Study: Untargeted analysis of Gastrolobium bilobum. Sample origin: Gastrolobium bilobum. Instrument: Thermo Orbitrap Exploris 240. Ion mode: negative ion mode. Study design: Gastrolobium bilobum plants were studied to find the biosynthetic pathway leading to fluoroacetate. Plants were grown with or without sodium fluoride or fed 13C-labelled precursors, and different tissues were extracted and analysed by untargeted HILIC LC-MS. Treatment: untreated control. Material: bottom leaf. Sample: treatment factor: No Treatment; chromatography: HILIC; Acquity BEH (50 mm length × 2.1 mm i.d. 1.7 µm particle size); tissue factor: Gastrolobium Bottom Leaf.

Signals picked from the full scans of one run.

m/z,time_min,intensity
240.0361,0.91,5.2e5
213.0171,0.91,3.3e5
72.9931,0.91,1.1e5
339.0667,0.91,7.6e4
223.0460,0.91,2.3e5
291.0335,0.91,2.0e5
59.0139,0.91,5.6e4
256.0829,0.91,5.1e4
187.0193,0.91,4.9e4
177.0404,0.92,4.3e5
93.0079,0.92,4.0e5
172.0252,0.92,1.1e5
263.0390,0.92,1.1e5
212.0412,0.92,7.6e4
155.8742,0.92,5.4e4
149.0455,0.92,2.6e5
131.0350,0.92,9.8e4
99.0087,0.92,5.5e5
185.0222,0.92,1.3e5
337.0688,0.93,1.7e5
288.0055,0.93,6.3e4
230.0128,0.93,8.9e4
157.0507,0.93,7.4e4
159.0299,0.93,6.5e4
195.0510,0.93,1.9e5
249.9423,0.93,5.3e4
450.1981,0.93,4.6e5
150.0560,0.93,1.8e5
452.2145,0.93,1.6e5
423.1792,0.94,1.5e5
436.2269,0.94,8.0e4
235.0208,0.94,8.1e4
501.1953,0.94,6.7e4
433.2080,0.94,5.3e5
466.1931,0.94,1.1e5
348.1021,0.95,1.6e5
82.9719,0.95,4.9e4
435.2239,0.95,3.5e5
253.0313,0.95,1.3e5
163.9858,0.95,5.1e4
91.0243,0.95,6.0e4
226.0123,0.95,5.7e4
191.0561,0.96,7.4e4
349.0775,0.96,9.0e4
507.1141,0.96,5.7e4
449.2029,0.96,1.1e5
237.0324,0.96,5.0e4
91.0073,0.96,3.6e5
91.0096,0.96,8.3e4
345.9633,0.96,6.5e4
91.0112,0.96,5.1e4
281.0514,0.97,1.3e5
235.9985,0.97,8.1e4
311.1348,0.97,5.9e4
231.9393,0.97,5.2e4
448.0962,0.97,4.9e4
353.1090,0.97,1.8e5
292.0310,0.97,3.6e5
371.0045,0.97,6.0e4
63.5041,0.97,5.2e4
307.9348,0.98,1.2e5
293.0346,0.98,5.5e4
340.9213,0.98,9.5e4
57.9757,0.98,7.0e4
230.9677,0.98,6.0e4
280.9158,0.98,1.1e5
221.0190,0.98,7.7e4
100.0120,0.99,2.8e5
402.9459,0.99,6.4e4
68.0016,0.99,1.5e5
194.0459,0.99,8.6e4
280.0311,0.99,1.5e5
238.0091,0.99,1.2e5
156.9755,0.99,7.8e4
383.0803,1.00,1.4e5
63.5041,1.00,1.1e5
242.0001,1.00,1.1e5
133.0142,1.00,9.8e4
59.0133,1.00,7.7e4
209.9892,1.00,1.2e5
291.9470,1.00,1.4e5
295.0306,1.00,9.7e4
337.0187,1.01,1.7e5
183.9919,1.01,1.4e5
352.0886,1.01,1.3e5
259.0071,1.01,3.1e5
308.9841,1.01,2.5e5
447.0934,1.01,2.0e5
448.9607,1.01,1.7e5
126.9050,1.01,9.7e4
423.1063,1.01,1.7e5
369.0073,1.01,1.3e5
503.1956,1.01,1.3e5
231.9241,1.01,1.2e5
365.0712,1.02,5.1e5
226.7612,1.02,1.3e5
116.9285,1.02,2.4e5
56.7495,1.02,9.9e4
202.0726,1.02,1.6e5
383.0037,1.02,1.4e5
